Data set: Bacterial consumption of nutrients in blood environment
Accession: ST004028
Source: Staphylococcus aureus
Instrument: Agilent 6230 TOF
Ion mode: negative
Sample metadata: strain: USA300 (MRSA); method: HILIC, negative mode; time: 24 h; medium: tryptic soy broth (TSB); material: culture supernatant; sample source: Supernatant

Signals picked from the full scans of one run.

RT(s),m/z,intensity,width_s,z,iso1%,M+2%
338,447.191,8.3e3,14,-,-,-
338,991.357,7.9e3,14,-,-,-
338,265.129,7.0e3,14,-,-,-
338,431.063,6.2e3,10,-,-,-
338,308.915,5.7e3,16,-,-,-
338,1093.821,5.3e3,12,-,-,-
339,238.029,4.3e4,12,1,8,-
339,295.140,3.4e4,11,1,19,-
339,102.055,2.1e4,12,-,-,-
339,581.525,1.4e4,12,-,-,-
339,306.918,1.3e4,15,-,-,-
339,509.980,9.5e3,11,-,-,-
339,855.382,9.3e3,13,-,-,-
339,1025.351,9.3e3,16,-,-,-
339,140.985,8.5e3,12,-,-,-
339,1189.854,8.4e3,11,-,-,-
339,1161.325,7.9e3,15,-,-,-
339,1195.319,6.7e3,16,-,-,-
340,201.980,1.8e4,13,1,24,-
340,238.084,9.9e3,8,-,-,-
340,220.071,9.3e3,13,-,-,-
340,1093.338,7.9e3,15,-,-,-
341,258.144,8.5e3,22,-,-,-
341,65.999,8.1e3,14,-,-,-
341,345.121,5.5e3,13,-,-,-
341,394.120,5.4e3,23,-,-,-
342,461.151,1.1e4,11,-,-,-
342,529.140,5.6e3,11,-,-,-
344,855.834,7.4e3,23,-,-,-
345,1166.791,1.1e4,17,1,33,-
345,787.846,6.8e3,43,1,61,-
345,326.132,5.4e3,27,-,-,-
346,889.828,6.9e3,23,1,69,-
347,216.933,1.4e4,12,-,-,-
347,218.934,1.1e4,7,-,-,-
347,685.864,7.9e3,44,-,-,-
347,923.821,6.7e3,20,-,-,-
347,957.815,6.5e3,20,1,54,-
348,1025.804,6.9e3,18,1,51,-
348,651.871,6.5e3,50,-,-,-
349,821.841,6.3e3,26,1,65,-
349,1059.796,5.9e3,14,1,63,-
349,1093.792,5.6e3,16,-,-,-
349,1161.780,5.5e3,15,1,60,-
350,753.852,7.4e3,44,1,46,-
350,991.810,6.2e3,16,-,-,-
356,145.060,1.1e4,12,-,-,-
356,213.048,1.0e4,12,-,-,-
356,719.858,6.8e3,48,-,-,-
356,281.035,5.5e3,13,-,-,-
358,984.350,6.5e3,28,-,-,-
358,1188.312,5.7e3,21,-,-,-
359,1018.345,6.6e3,29,-,-,-
359,1120.325,6.4e3,27,-,-,-
359,1086.331,6.1e3,28,-,-,-
360,219.097,7.3e3,11,-,-,-
360,882.369,6.6e3,29,1,29,-
360,338.134,5.5e3,17,-,-,-
361,270.144,7.2e3,21,-,-,-
361,950.356,6.7e3,28,-,-,-
361,1021.655,6.6e3,7,-,-,-
361,1052.338,6.0e3,28,-,-,-
362,265.129,6.7e3,34,-,-,-
362,580.259,6.4e3,16,-,-,-
363,712.400,6.9e3,27,-,-,-
363,571.162,6.8e3,24,-,-,-
364,503.171,2.0e4,19,1,23,-
364,767.913,1.4e4,25,-,-,-
364,1138.440,9.8e3,13,1,62,29
364,1175.835,7.0e3,25,1,40,-
365,295.140,3.6e4,27,-,-,-
365,311.135,2.6e4,31,-,-,-
365,292.002,1.7e4,24,-,-,-
365,435.188,1.5e4,24,1,28,-
365,1107.851,7.9e3,25,-,-,-
365,916.362,7.5e3,28,-,-,-
365,549.167,5.6e3,14,-,-,-
365,186.037,5.5e3,25,-,-,-
366,631.939,8.1e3,26,-,-,-
366,971.876,8.0e3,25,-,-,-
366,1039.864,7.4e3,25,-,-,-
366,848.375,7.2e3,28,-,-,-
366,427.977,6.5e3,24,-,-,-
367,88.040,3.4e4,22,-,-,-
367,267.061,8.9e3,8,-,-,-
367,814.382,7.6e3,26,-,-,-
367,563.952,7.0e3,26,-,-,-
368,835.901,1.2e4,24,-,-,-
368,140.985,1.1e4,33,-,-,-
368,335.045,1.0e4,18,-,-,-
368,157.024,8.3e3,13,-,-,-
368,746.395,8.0e3,27,-,-,-
368,403.032,6.7e3,17,-,-,-
368,126.055,5.2e3,34,-,-,-
369,699.926,1.2e4,26,1,25,-
369,84.009,1.2e4,83,-,-,-
369,359.989,1.1e4,23,-,-,-
369,903.888,9.7e3,25,1,26,-
369,182.980,7.2e3,40,-,-,-
369,226.068,5.2e3,14,-,-,-
